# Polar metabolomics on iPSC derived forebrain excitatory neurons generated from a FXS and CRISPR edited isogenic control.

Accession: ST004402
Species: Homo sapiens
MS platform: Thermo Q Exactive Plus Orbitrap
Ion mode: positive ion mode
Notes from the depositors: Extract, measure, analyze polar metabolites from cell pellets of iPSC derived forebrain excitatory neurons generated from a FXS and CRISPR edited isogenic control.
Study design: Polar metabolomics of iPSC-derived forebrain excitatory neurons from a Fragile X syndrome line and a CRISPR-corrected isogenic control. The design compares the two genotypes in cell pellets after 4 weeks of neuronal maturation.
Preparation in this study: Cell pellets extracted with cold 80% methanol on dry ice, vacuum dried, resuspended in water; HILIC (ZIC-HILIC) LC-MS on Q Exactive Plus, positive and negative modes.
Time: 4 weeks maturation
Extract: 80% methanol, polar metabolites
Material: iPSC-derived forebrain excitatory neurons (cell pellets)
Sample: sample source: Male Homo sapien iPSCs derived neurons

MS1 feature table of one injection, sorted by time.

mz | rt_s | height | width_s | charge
165.139 | 362 | 6.0e4 | 42 | -
220.119 | 362 | 5.9e4 | 16 | -
165.077 | 362 | 5.5e4 | 36 | -
284.197 | 362 | 5.3e4 | 33 | -
249.061 | 363 | 2.8e5 | 13 | -
227.079 | 363 | 1.9e5 | 9 | -
166.107 | 363 | 1.7e5 | 14 | -
188.079 | 363 | 1.7e5 | 14 | -
84.081 | 363 | 1.2e5 | 61 | -
220.133 | 363 | 1.2e5 | 53 | -
99.092 | 363 | 1.1e5 | 39 | -
221.092 | 363 | 8.2e4 | 10 | -
105.074 | 363 | 7.9e4 | 41 | -
126.092 | 363 | 6.8e4 | 20 | -
115.050 | 363 | 6.7e4 | 41 | -
148.043 | 363 | 6.4e4 | 12 | -
170.129 | 363 | 6.1e4 | 41 | -
353.207 | 363 | 6.1e4 | 29 | -
108.069 | 363 | 5.9e4 | 32 | -
229.097 | 363 | 5.9e4 | 23 | -
108.064 | 363 | 5.8e4 | 35 | -
198.124 | 363 | 5.5e4 | 16 | -
197.129 | 363 | 4.6e4 | 14 | -
101.071 | 364 | 1.5e5 | 62 | -
212.104 | 364 | 1.5e5 | 22 | -
216.066 | 364 | 1.4e5 | 33 | -
128.082 | 364 | 9.8e4 | 49 | -
496.089 | 364 | 6.5e4 | 16 | -
191.081 | 364 | 5.3e4 | 29 | -
84.056 | 364 | 4.2e4 | 28 | -
201.087 | 366 | 3.5e5 | 16 | -
186.076 | 366 | 2.1e5 | 16 | -
88.113 | 366 | 9.5e4 | 55 | -
184.060 | 366 | 7.7e4 | 17 | -
240.142 | 366 | 7.2e4 | 41 | -
261.030 | 366 | 6.0e4 | 13 | -
215.081 | 366 | 5.5e4 | 26 | -
416.373 | 366 | 5.0e4 | 28 | -
144.113 | 366 | 4.3e4 | 22 | -
194.129 | 366 | 4.1e4 | 26 | -
144.066 | 367 | 2.4e5 | 26 | -
210.134 | 367 | 7.5e4 | 49 | -
388.342 | 367 | 5.4e4 | 17 | -
133.101 | 367 | 4.4e4 | 28 | -
105.066 | 367 | 3.4e4 | 10 | -
462.076 | 369 | 1.8e5 | 17 | -
222.112 | 369 | 1.0e5 | 32 | -
121.040 | 369 | 9.4e4 | 16 | -
518.071 | 369 | 4.9e4 | 16 | -
112.076 | 369 | 4.8e4 | 39 | -
203.082 | 369 | 4.7e4 | 26 | -
151.098 | 370 | 1.1e5 | 56 | -
192.024 | 370 | 6.7e4 | 10 | -
161.071 | 370 | 4.7e4 | 26 | -
171.092 | 370 | 4.6e4 | 12 | -
105.070 | 370 | 4.1e4 | 29 | -
164.070 | 370 | 3.9e4 | 13 | -
196.133 | 370 | 3.8e4 | 19 | -
227.102 | 370 | 3.7e4 | 9 | -
90.055 | 370 | 3.1e4 | 13 | -
107.061 | 372 | 5.0e5 | 38 | -
113.071 | 372 | 3.3e5 | 55 | -
157.076 | 372 | 1.9e5 | 22 | -
141.066 | 372 | 1.8e5 | 76 | -
89.080 | 372 | 1.4e5 | 59 | -
117.103 | 372 | 1.2e5 | 53 | -
173.071 | 372 | 1.0e5 | 29 | -
179.093 | 372 | 8.7e4 | 52 | -
143.118 | 372 | 6.3e4 | 39 | -
89.071 | 372 | 5.7e4 | 46 | -
121.084 | 372 | 4.8e4 | 23 | -
178.098 | 372 | 4.7e4 | 33 | -
104.104 | 372 | 4.4e4 | 17 | -
203.121 | 372 | 2.8e4 | 6 | -
125.071 | 373 | 4.1e5 | 43 | -
137.065 | 373 | 1.8e5 | 32 | -
138.055 | 373 | 1.4e5 | 20 | -
149.082 | 373 | 1.1e5 | 48 | -
180.102 | 373 | 9.9e4 | 36 | -
133.076 | 373 | 8.5e4 | 36 | -
150.103 | 373 | 7.7e4 | 40 | -
155.082 | 373 | 6.8e4 | 43 | -
137.059 | 373 | 6.4e4 | 30 | -
446.168 | 373 | 5.5e4 | 13 | -
222.098 | 373 | 5.2e4 | 36 | -
215.158 | 373 | 5.0e4 | 12 | -
155.093 | 373 | 4.8e4 | 32 | -
309.052 | 373 | 4.6e4 | 25 | -
169.142 | 373 | 4.5e4 | 22 | -
140.107 | 373 | 4.1e4 | 25 | -
183.149 | 373 | 3.3e4 | 19 | -
244.118 | 373 | 3.3e4 | 12 | -
112.051 | 375 | 3.9e5 | 20 | -
277.199 | 375 | 1.9e5 | 59 | -
266.075 | 375 | 1.6e5 | 16 | -
188.092 | 375 | 1.5e5 | 16 | -
244.059 | 375 | 8.5e4 | 23 | -
100.040 | 375 | 5.5e4 | 41 | -
236.164 | 375 | 5.4e4 | 39 | -
120.056 | 375 | 4.5e4 | 17 | -
